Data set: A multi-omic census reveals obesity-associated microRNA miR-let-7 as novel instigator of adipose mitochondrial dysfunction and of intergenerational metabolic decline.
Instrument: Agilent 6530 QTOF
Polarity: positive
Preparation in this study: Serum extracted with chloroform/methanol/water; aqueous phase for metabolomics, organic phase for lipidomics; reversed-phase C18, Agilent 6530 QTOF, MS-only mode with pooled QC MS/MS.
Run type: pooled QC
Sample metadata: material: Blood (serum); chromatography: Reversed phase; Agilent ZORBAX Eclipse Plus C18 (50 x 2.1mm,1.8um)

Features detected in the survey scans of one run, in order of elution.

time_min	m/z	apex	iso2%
3.82	228.136	8.1e2	-
3.82	437.161	7.1e2	-
3.82	347.520	7.0e2	-
3.83	542.251	1.3e3	-
3.83	360.179	1.1e3	-
3.83	84.961	8.4e2	-
3.83	200.143	7.5e2	-
3.83	219.121	1.6e3	-
3.83	312.681	1.1e3	-
3.84	377.122	4.3e3	-
3.84	399.103	1.6e3	-
3.84	272.171	1.1e3	-
3.84	223.988	9.3e2	-
3.84	293.108	7.0e2	-
3.84	110.018	1.6e3	-
3.84	480.221	1.5e3	-
3.85	136.051	1.5e3	-
3.85	229.106	1.5e3	-
3.85	405.197	2.3e3	-
3.85	436.216	9.0e2	-
3.85	224.128	8.9e2	-
3.86	182.080	3.6e3	-
3.86	142.086	1.9e3	-
3.86	160.098	1.4e3	-
3.86	156.042	8.4e2	-
3.86	351.703	8.2e2	-
3.87	158.964	2.2e3	-
3.87	264.127	1.1e3	-
3.87	154.967	1.2e3	-
3.87	194.121	1.0e3	-
3.87	223.990	9.9e2	-
3.88	433.246	1.7e3	-
3.88	102.080	8.9e2	-
3.88	199.995	7.6e2	-
3.89	254.136	4.3e3	-
3.89	173.080	2.0e3	-
3.89	233.280	1.3e3	-
3.89	85.029	9.5e2	-
3.89	142.962	7.9e2	-
3.89	144.101	7.2e2	-
3.89	456.750	1.0e3	-
3.89	105.042	7.2e2	-
3.90	59.060	1.1e3	-
3.90	64.081	8.6e2	-
3.90	139.967	7.9e2	-
3.90	159.969	7.8e2	-
3.90	199.144	2.7e3	-
3.90	110.014	1.7e3	-
3.90	183.987	8.2e2	-
3.91	495.159	3.1e3	-
3.91	157.084	2.6e3	-
3.91	145.046	1.1e3	-
3.91	393.148	9.2e2	-
3.92	98.983	1.2e3	-
3.92	184.986	7.2e2	-
3.92	227.091	7.1e2	-
3.93	327.104	1.3e3	-
3.93	467.100	9.9e2	-
3.93	322.131	9.0e2	-
3.93	136.050	2.3e3	-
3.93	461.087	1.7e3	-
3.93	400.252	1.6e3	-
3.93	943.990	1.3e3	-
3.93	116.978	1.0e3	-
3.93	520.271	8.5e2	-
3.93	124.087	8.2e2	-
3.93	140.963	7.1e2	-
3.94	316.137	3.1e3	-
3.94	924.012	1.4e3	-
3.94	247.108	9.8e2	-
3.94	149.987	9.0e2	-
3.94	419.314	8.3e2	-
3.94	142.959	7.3e2	-
3.94	384.222	2.6e3	-
3.94	406.204	1.8e3	-
3.94	330.085	1.4e3	-
3.94	88.509	1.0e3	-
3.94	115.080	7.1e2	-
3.95	324.166	3.9e3	-
3.95	235.117	1.8e3	-
3.95	229.154	1.4e3	-
3.95	231.170	2.6e3	-
3.95	318.152	2.1e3	-
3.95	253.126	2.0e3	-
3.95	301.127	1.3e3	-
3.96	121.138	3.7e3	-
3.96	298.097	3.6e3	-
3.96	165.111	1.8e3	-
3.96	349.141	1.3e3	-
3.96	171.111	1.3e3	-
3.96	389.134	1.0e3	-
3.96	115.085	9.0e2	-
3.96	180.988	7.3e2	-
3.96	421.148	3.8e3	-
3.96	304.176	3.7e3	-
3.96	280.128	1.8e3	-
3.96	156.045	1.0e3	-
3.98	828.089	1.7e3	-
3.98	325.091	8.7e2	-
3.98	133.086	4.2e3	-
3.98	139.052	2.2e3	-
3.98	709.787	2.0e3	-
3.98	177.111	1.8e3	-
3.98	284.206	1.5e3	-
3.98	710.357	1.3e3	-
3.98	406.209	1.3e3	-
3.98	993.708	7.3e2	-
3.99	709.941	2.5e3	-
3.99	89.060	2.3e3	-
3.99	827.926	2.0e3	-
3.99	177.114	1.4e3	-
3.99	828.594	1.2e3	-
3.99	151.095	8.8e2	-
3.99	100.184	7.4e2	-
3.99	243.083	7.0e2	-
3.99	413.144	2.5e3	-
3.99	145.045	1.3e3	-
3.99	116.976	1.1e3	-
3.99	539.186	1.1e3	-
3.99	993.902	8.1e2	-
3.99	108.961	7.3e2	-
4.00	223.115	3.0e3	-
4.00	321.151	2.7e3	-
4.00	129.055	2.5e3	-
4.00	710.219	2.2e3	-
4.00	223.990	1.3e3	-
4.00	98.985	1.2e3	-
4.00	348.069	7.8e2	-
4.00	89.008	7.0e2	-
4.00	585.796	3.9e3	-
4.00	111.045	1.8e3	-
4.00	178.118	1.6e3	-
4.00	535.237	1.3e3	-
4.01	527.926	4.3e3	-
4.01	235.119	1.7e3	-
4.01	316.194	1.7e3	-
4.01	313.067	2.1e3	-
4.01	786.162	1.4e3	-
4.02	463.107	3.3e3	-
4.02	305.023	2.3e3	-
4.02	232.153	1.1e3	-
4.02	300.041	1.0e3	-
4.02	142.065	4.3e3	-
4.02	160.091	3.8e3	-
4.02	115.057	3.5e3	-
4.02	740.356	3.2e3	-
4.02	493.908	1.9e3	-
4.02	741.354	1.4e3	-
4.02	511.134	1.3e3	-
4.02	655.284	1.1e3	-
4.02	415.046	1.1e3	-
4.02	77.039	7.1e2	-
4.03	461.242	1.3e3	-
4.04	925.380	1.6e3	-
4.04	1012.944	1.3e3	-
4.04	917.893	3.8e3	-
4.04	606.946	3.5e3	-
4.04	276.177	2.6e3	-
4.04	661.323	1.6e3	-
4.04	428.246	1.2e3	-
4.04	573.313	7.9e2	-
4.05	450.216	3.5e3	-
4.05	449.965	2.5e3	-
4.05	593.611	9.6e2	-
4.05	120.081	8.1e2	-
4.05	574.304	7.7e2	-
4.05	463.696	3.7e3	-
4.05	463.446	3.6e3	-
4.05	612.267	2.8e3	-
4.05	455.954	2.3e3	-
4.05	456.205	2.1e3	-
4.05	459.454	2.0e3	-
4.05	844.314	1.9e3	-
4.05	459.699	1.6e3	-
4.05	920.902	1.4e3	-
4.05	937.375	1.1e3	-
4.05	866.294	1.1e3	-
4.05	284.135	9.8e2	-
4.05	675.841	8.1e2	-
4.05	616.927	7.8e2	-
4.05	924.881	7.5e2	-
4.06	922.379	1.3e3	-
4.06	195.075	1.0e3	-
4.06	465.178	3.9e3	-
4.06	231.120	1.5e3	-
4.06	349.149	1.1e3	-
4.06	488.153	9.3e2	-
4.06	509.140	8.6e2	-
4.07	230.061	2.6e3	-
4.07	100.157	1.1e3	-
4.07	255.044	1.1e3	-
4.07	613.268	1.1e3	-
4.07	847.364	8.9e2	-
4.07	273.129	8.0e2	-
4.07	556.272	7.9e2	-
4.07	132.100	3.1e3	-
4.07	114.070	2.5e3	-
4.07	202.066	1.6e3	-
4.07	385.217	1.5e3	-
4.07	163.036	1.4e3	-
4.07	489.162	9.0e2	-
4.08	687.413	3.7e3	-
4.08	613.261	1.5e3	-
4.08	391.171	1.2e3	-
4.08	68.995	9.5e2	-
4.08	190.105	8.7e2	-
4.08	179.989	8.3e2	-
4.08	175.122	7.8e2	-
4.09	341.044	3.9e3	-
4.09	357.239	1.2e3	-
4.09	345.204	8.3e2	-
4.09	147.074	7.3e2	-
4.09	611.191	4.0e3	-
4.09	916.282	3.6e3	-
4.09	611.522	3.0e3	-
4.09	421.169	2.6e3	-
4.09	908.298	2.3e3	-
4.09	601.203	2.0e3	-
4.09	605.866	1.9e3	-
4.09	158.095	1.6e3	-
4.09	460.272	1.2e3	-
4.09	912.297	1.1e3	-
4.09	927.273	1.1e3	-
4.09	991.374	1.0e3	-
4.09	732.385	1.0e3	-
4.09	924.020	9.8e2	-
4.09	109.076	8.0e2	-
4.09	897.830	7.7e2	-
4.09	130.156	7.4e2	-
4.10	143.105	2.7e3	-
4.10	911.306	1.4e3	-
4.10	601.875	8.6e2	-
4.10	359.135	7.9e2	-
4.10	183.097	1.2e3	-
4.10	534.184	1.0e3	-
4.10	853.799	9.1e2	-
4.10	159.095	7.9e2	-
4.11	533.174	4.1e3	-
4.11	512.247	3.5e3	-
4.11	146.065	1.0e3	-
4.11	360.222	9.2e2	-
4.11	195.124	8.9e2	-
4.11	166.085	8.3e2	-
4.11	539.184	4.1e3	-
4.11	952.488	3.3e3	21
4.11	177.111	1.8e3	-
4.11	365.177	8.7e2	-
4.12	133.087	2.2e3	-
4.12	222.101	1.9e3	-
4.12	89.060	1.7e3	-
4.12	301.343	1.7e3	-
4.12	161.066	1.4e3	-
4.12	328.230	9.8e2	-
4.12	116.976	9.7e2	-
4.12	111.043	1.1e3	-
4.12	145.050	9.7e2	-
4.13	420.234	1.7e3	-
4.13	136.065	1.0e3	-
4.13	151.034	9.8e2	-
4.13	159.970	7.1e2	-
4.14	218.079	4.1e3	-
4.14	303.106	2.5e3	-
4.14	273.095	2.4e3	-
4.14	158.099	1.8e3	-
4.14	514.283	1.4e3	-
4.14	150.090	1.3e3	-
4.14	129.055	1.2e3	-
4.14	115.087	1.1e3	-
4.14	256.172	9.8e2	-
4.14	225.106	9.1e2	-
4.14	154.966	8.1e2	-
4.14	666.318	7.8e2	-
4.14	190.050	2.8e3	-
4.14	226.108	1.1e3	-
4.14	178.086	1.1e3	-
4.14	333.119	1.0e3	-
4.14	65.019	7.5e2	-
4.15	509.201	2.3e3	-
4.15	186.112	1.8e3	-
4.15	97.969	1.6e3	-
4.15	103.039	1.5e3	-
4.15	178.120	1.2e3	-
4.15	531.185	1.1e3	-
4.15	102.127	9.4e2	-
4.15	337.110	1.4e3	-
4.15	172.956	1.1e3	-
4.15	172.098	1.0e3	-
4.15	251.148	1.0e3	-
4.15	98.984	9.8e2	-
4.16	267.144	3.0e3	-
4.16	408.216	2.0e3	-
4.16	357.092	1.1e3	-
4.16	151.038	1.1e3	-
4.16	195.996	9.8e2	-
4.16	698.865	2.2e3	-
4.16	466.244	2.1e3	-
4.16	240.146	1.2e3	-
4.16	466.736	8.4e2	-
4.17	559.495	2.7e3	-
4.17	466.079	1.7e3	-
4.17	460.239	1.6e3	-
4.17	179.991	1.5e3	-
4.17	84.960	7.9e2	-
4.17	245.101	3.4e3	-
4.17	559.292	2.8e3	-
4.17	559.093	2.4e3	-
4.17	102.015	2.3e3	-
4.17	412.217	1.9e3	-
4.17	429.244	1.7e3	-
4.17	698.616	1.5e3	-
4.17	127.039	1.2e3	-
4.17	145.044	9.4e2	-
4.17	147.075	7.6e2	-
4.17	156.041	7.2e2	-
4.18	434.198	2.8e3	-
4.18	559.699	1.4e3	-
4.18	583.210	4.2e3	-
4.18	158.082	4.1e3	-
4.18	577.203	3.7e3	-
4.18	226.165	3.0e3	-
4.18	83.060	3.0e3	-
4.18	113.060	1.6e3	-
4.18	61.040	1.2e3	-
4.18	435.194	7.9e2	-
4.18	599.189	7.7e2	-
4.19	140.069	2.1e3	-
4.19	81.938	1.3e3	-
4.19	166.085	1.1e3	-
4.19	466.087	9.9e2	-
4.19	136.054	9.7e2	-
4.20	333.117	1.7e3	-
4.20	225.112	1.4e3	-
4.20	249.155	1.3e3	-
4.20	110.019	1.1e3	-
4.20	384.219	8.7e2	-
4.20	419.311	7.8e2	-
4.20	121.140	3.8e3	-
4.20	274.114	2.5e3	-
4.20	199.029	7.4e2	-
4.20	217.110	7.2e2	-
4.21	253.164	4.0e3	-
4.21	270.190	2.4e3	-
4.21	472.780	2.3e3	-
4.21	310.979	2.1e3	-
4.21	160.097	2.0e3	-
4.21	145.048	1.0e3	-
4.21	227.172	9.9e2	-
4.21	233.097	2.0e3	-
4.21	141.090	1.5e3	-
4.21	367.162	1.3e3	-
4.21	181.079	8.6e2	-
4.21	105.042	8.2e2	-
4.22	114.066	2.5e3	-
4.22	201.122	1.8e3	-
4.22	601.599	1.1e3	-
4.22	263.137	1.0e3	-
4.22	331.165	1.0e3	-
4.22	150.058	7.3e2	-
4.22	284.113	3.0e3	-
4.22	340.184	2.5e3	-
4.22	144.064	1.2e3	-
4.22	912.887	9.1e2	-
4.23	575.208	3.0e3	-
4.23	245.100	2.4e3	-
4.23	553.234	1.8e3	-
4.23	972.440	1.5e3	-
4.23	843.354	1.3e3	-
4.23	332.216	9.7e2	-
4.23	950.449	9.4e2	-
4.23	842.842	8.5e2	-
4.23	565.555	4.3e3	-
4.23	839.840	3.4e3	-
4.23	847.828	2.7e3	-
4.23	424.418	2.6e3	-
4.23	555.569	2.2e3	-
4.23	83.057	1.3e3	-
4.23	420.426	1.3e3	-
4.23	566.558	1.3e3	-
4.23	240.141	1.2e3	-
4.23	812.368	1.2e3	-
4.23	116.072	9.2e2	-
4.24	662.305	3.4e3	-
4.24	548.586	2.4e3	-
4.24	879.438	2.2e3	-
4.24	560.569	1.8e3	-
4.24	420.674	1.4e3	-
4.24	554.904	8.6e2	-
4.24	417.183	8.4e2	-
4.24	847.336	7.6e2	-
4.25	830.246	3.7e3	-
4.25	549.173	7.6e2	-
4.25	156.102	2.9e3	-
4.25	174.112	2.7e3	-
4.25	424.672	2.0e3	-
4.25	656.323	1.7e3	-
4.25	718.323	1.5e3	-
4.25	837.236	8.8e2	-
4.25	509.223	7.2e2	-
4.25	790.271	7.1e2	-
4.25	622.230	7.0e2	-
